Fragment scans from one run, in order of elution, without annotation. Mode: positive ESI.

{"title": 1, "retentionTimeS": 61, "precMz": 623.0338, "ions": [[224.929, 21], [280.914, 18], [287.937, 27], [329.959, 24], [373.217, 23], [393.973, 18], [394.960, 19], [404.810, 21], [415.992, 17], [477.989, 27], [518.326, 17], [540.010, 100], [623.028, 25], [623.036, 55]]}

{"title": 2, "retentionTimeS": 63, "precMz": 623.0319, "ions": [[191.955, 34], [289.940, 36], [311.944, 34], [347.279, 38], [351.955, 33], [372.929, 32], [393.971, 75], [395.976, 34], [435.970, 36], [480.818, 34], [494.018, 34], [519.984, 33], [540.008, 49], [623.031, 100]]}

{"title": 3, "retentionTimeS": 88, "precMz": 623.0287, "ions": [[230.928, 58], [356.819, 44], [361.865, 43], [393.952, 52], [411.169, 52], [425.016, 45], [462.014, 45], [475.998, 64], [520.002, 46], [534.810, 53], [535.219, 48], [540.002, 100], [558.009, 67], [623.034, 83]]}

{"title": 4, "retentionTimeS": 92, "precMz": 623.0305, "ions": [[306.275, 64], [332.396, 59], [349.978, 73], [351.954, 57], [367.071, 58], [382.910, 62], [393.307, 62], [413.976, 100], [445.762, 57], [449.126, 60], [455.997, 70], [477.981, 67], [621.146, 60], [623.029, 80]]}

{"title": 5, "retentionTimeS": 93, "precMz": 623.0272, "ions": [[274.942, 32], [280.877, 30], [287.920, 31], [304.902, 43], [305.969, 31], [319.342, 43], [352.966, 34], [393.973, 35], [412.981, 30], [477.002, 34], [540.003, 90], [558.014, 100], [578.654, 36], [619.101, 38]]}

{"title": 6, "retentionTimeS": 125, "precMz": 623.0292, "ions": [[112.055, 58], [168.044, 49], [268.934, 49], [290.909, 41], [331.952, 66], [334.926, 54], [395.976, 41], [418.128, 44], [430.064, 41], [540.000, 98], [540.042, 61], [540.087, 46], [558.007, 64], [623.032, 100]]}

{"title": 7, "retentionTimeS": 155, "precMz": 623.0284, "ions": [[96.101, 52], [103.985, 36], [190.002, 47], [289.974, 46], [292.937, 45], [357.169, 41], [422.913, 43], [455.991, 39], [458.964, 42], [477.007, 36], [477.979, 35], [516.685, 44], [540.014, 68], [623.032, 100]]}

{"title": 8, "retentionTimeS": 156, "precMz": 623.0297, "ions": [[191.960, 19], [311.172, 24], [321.210, 24], [339.207, 22], [355.210, 22], [383.899, 19], [476.004, 23], [477.989, 45], [493.364, 19], [540.001, 100], [542.278, 20], [558.056, 19], [620.036, 24], [623.024, 43]]}

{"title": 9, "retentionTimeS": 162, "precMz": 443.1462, "ions": [[140.942, 11], [162.071, 14], [193.097, 13], [211.072, 11], [220.884, 12], [233.067, 100], [234.076, 12], [241.087, 11], [243.162, 13], [254.164, 12], [286.125, 11], [312.140, 14], [314.942, 11], [341.282, 11]]}

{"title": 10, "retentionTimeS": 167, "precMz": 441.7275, "ions": [[115.084, 18], [136.062, 16], [141.019, 17], [175.125, 16], [215.139, 33], [233.066, 100], [234.075, 17], [234.101, 17], [265.124, 22], [307.166, 17], [339.134, 23], [365.660, 16], [386.696, 16], [441.729, 16]]}

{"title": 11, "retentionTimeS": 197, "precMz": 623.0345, "ions": [[129.096, 32], [211.145, 33], [239.140, 33], [283.167, 37], [300.114, 30], [358.086, 32], [384.199, 32], [434.022, 37], [471.255, 34], [477.999, 34], [540.000, 49], [558.021, 43], [570.194, 74], [623.031, 100]]}

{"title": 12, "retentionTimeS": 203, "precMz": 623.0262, "ions": [[125.035, 35], [131.959, 45], [136.076, 34], [192.870, 33], [228.977, 31], [287.185, 36], [331.945, 31], [374.815, 35], [382.680, 33], [445.220, 35], [477.992, 45], [483.204, 36], [540.005, 68], [623.032, 100]]}

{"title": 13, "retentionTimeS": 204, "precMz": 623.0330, "ions": [[100.085, 90], [155.109, 57], [249.159, 65], [312.857, 62], [350.870, 55], [352.413, 69], [430.166, 55], [435.360, 55], [443.117, 73], [451.550, 71], [466.240, 60], [501.138, 55], [540.011, 61], [623.032, 100]]}

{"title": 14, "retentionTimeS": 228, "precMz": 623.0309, "ions": [[120.081, 40], [151.115, 44], [155.080, 42], [266.134, 40], [291.957, 56], [336.981, 44], [364.444, 46], [393.965, 64], [405.213, 40], [453.843, 40], [477.974, 52], [500.062, 47], [558.004, 63], [623.034, 100]]}

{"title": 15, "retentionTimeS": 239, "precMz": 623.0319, "ions": [[102.060, 52], [141.078, 56], [156.076, 50], [171.861, 51], [330.936, 47], [383.011, 49], [393.973, 79], [403.016, 50], [417.030, 62], [418.851, 50], [523.822, 53], [558.014, 47], [584.863, 66], [623.035, 100]]}

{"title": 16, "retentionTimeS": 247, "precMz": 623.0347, "ions": [[97.031, 44], [141.064, 36], [152.072, 38], [168.002, 38], [290.990, 39], [368.855, 48], [417.834, 48], [433.165, 35], [457.985, 37], [476.005, 37], [477.978, 90], [540.004, 100], [558.021, 52], [623.026, 89]]}

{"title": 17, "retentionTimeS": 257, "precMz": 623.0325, "ions": [[147.038, 53], [212.113, 57], [268.934, 53], [309.089, 66], [348.985, 57], [359.038, 53], [369.027, 77], [404.970, 54], [431.124, 56], [442.206, 61], [493.139, 61], [540.003, 100], [540.123, 68], [623.025, 84]]}

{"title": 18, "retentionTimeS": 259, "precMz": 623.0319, "ions": [[112.051, 59], [286.071, 62], [287.927, 64], [327.039, 58], [365.937, 63], [372.221, 61], [399.934, 67], [413.985, 62], [448.944, 63], [458.986, 71], [476.006, 73], [540.008, 100], [558.018, 67], [623.030, 83]]}

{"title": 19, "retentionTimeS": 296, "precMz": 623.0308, "ions": [[125.100, 56], [144.059, 52], [208.039, 53], [246.977, 51], [324.796, 53], [388.931, 53], [390.049, 58], [393.965, 83], [397.155, 57], [475.997, 79], [477.989, 82], [504.874, 60], [540.005, 100], [620.343, 54]]}

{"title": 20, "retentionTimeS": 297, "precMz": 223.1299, "ions": [[82.099, 9], [97.969, 10], [105.031, 10], [125.037, 16], [125.064, 10], [137.063, 11], [152.048, 30], [153.045, 18], [171.065, 12], [178.047, 17], [179.060, 100], [179.090, 21], [180.064, 18], [197.073, 15]]}

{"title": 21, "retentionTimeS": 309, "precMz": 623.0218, "ions": [[309.106, 76], [332.247, 65], [333.941, 58], [362.875, 59], [433.376, 62], [455.988, 53], [469.788, 56], [475.978, 100], [477.982, 97], [481.179, 71], [494.022, 95], [540.008, 62], [542.232, 56], [546.745, 64]]}

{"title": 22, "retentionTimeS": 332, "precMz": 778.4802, "ions": [[158.842, 14], [184.078, 10], [220.013, 11], [256.180, 10], [259.128, 13], [260.163, 100], [261.170, 21], [265.149, 10], [399.988, 11], [435.277, 10], [492.229, 11], [602.935, 10], [611.261, 10], [747.360, 11]]}

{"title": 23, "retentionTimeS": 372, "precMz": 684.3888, "ions": [[120.091, 2], [152.058, 3], [173.090, 2], [184.079, 3], [270.185, 100], [271.188, 21], [272.201, 50], [273.204, 10], [274.821, 3], [281.197, 3], [337.321, 3], [437.193, 9], [438.194, 7], [439.209, 3]]}

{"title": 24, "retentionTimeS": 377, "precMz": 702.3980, "ions": [[88.027, 11], [159.086, 11], [184.078, 23], [213.967, 10], [256.186, 11], [288.196, 100], [289.196, 23], [289.233, 9], [290.205, 10], [347.220, 9], [401.127, 10], [415.222, 10], [437.192, 11], [458.219, 10]]}

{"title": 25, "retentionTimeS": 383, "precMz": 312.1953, "ions": [[85.014, 16], [130.063, 26], [156.087, 13], [158.060, 36], [159.066, 22], [176.064, 16], [184.076, 100], [185.075, 13], [186.051, 41], [187.059, 25], [209.093, 13], [210.086, 14], [237.109, 13], [268.264, 33]]}

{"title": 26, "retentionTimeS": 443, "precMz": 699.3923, "ions": [[184.073, 27], [211.131, 25], [211.162, 15], [315.104, 17], [335.210, 9], [343.950, 9], [371.161, 10], [385.193, 12], [390.301, 9], [407.275, 42], [408.278, 12], [503.253, 16], [553.330, 30], [699.389, 100]]}

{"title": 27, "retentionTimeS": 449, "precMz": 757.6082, "ions": [[184.075, 93], [254.075, 11], [300.294, 10], [363.049, 10], [381.216, 10], [389.232, 10], [390.296, 100], [390.345, 10], [391.297, 30], [392.297, 23], [394.257, 16], [395.174, 12], [527.315, 11], [684.651, 11]]}

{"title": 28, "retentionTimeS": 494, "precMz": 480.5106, "ions": [[135.118, 11], [164.917, 10], [169.904, 11], [203.084, 10], [207.029, 11], [216.981, 11], [227.267, 13], [254.279, 18], [256.264, 22], [276.038, 10], [332.921, 10], [421.353, 11], [447.228, 12], [480.508, 100]]}

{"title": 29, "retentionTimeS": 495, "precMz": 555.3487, "ions": [[155.009, 23], [184.077, 27], [187.057, 19], [211.128, 46], [239.158, 18], [286.307, 23], [357.190, 50], [369.333, 56], [370.348, 20], [385.223, 19], [409.293, 31], [410.294, 22], [552.388, 19], [555.348, 100]]}

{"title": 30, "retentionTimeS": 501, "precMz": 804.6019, "ions": [[104.108, 15], [117.091, 23], [133.087, 38], [133.108, 14], [177.110, 20], [184.073, 100], [185.077, 25], [204.085, 15], [265.170, 13], [321.288, 13], [329.303, 20], [353.216, 13], [495.246, 15], [804.594, 16]]}

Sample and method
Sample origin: Pseudomonas aeruginosa
Mass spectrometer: maXis
Sample: strain: PACF09; treatment: bicarbonate
Dataset: Bicarbonate and Pseudomonas 3D
Accession: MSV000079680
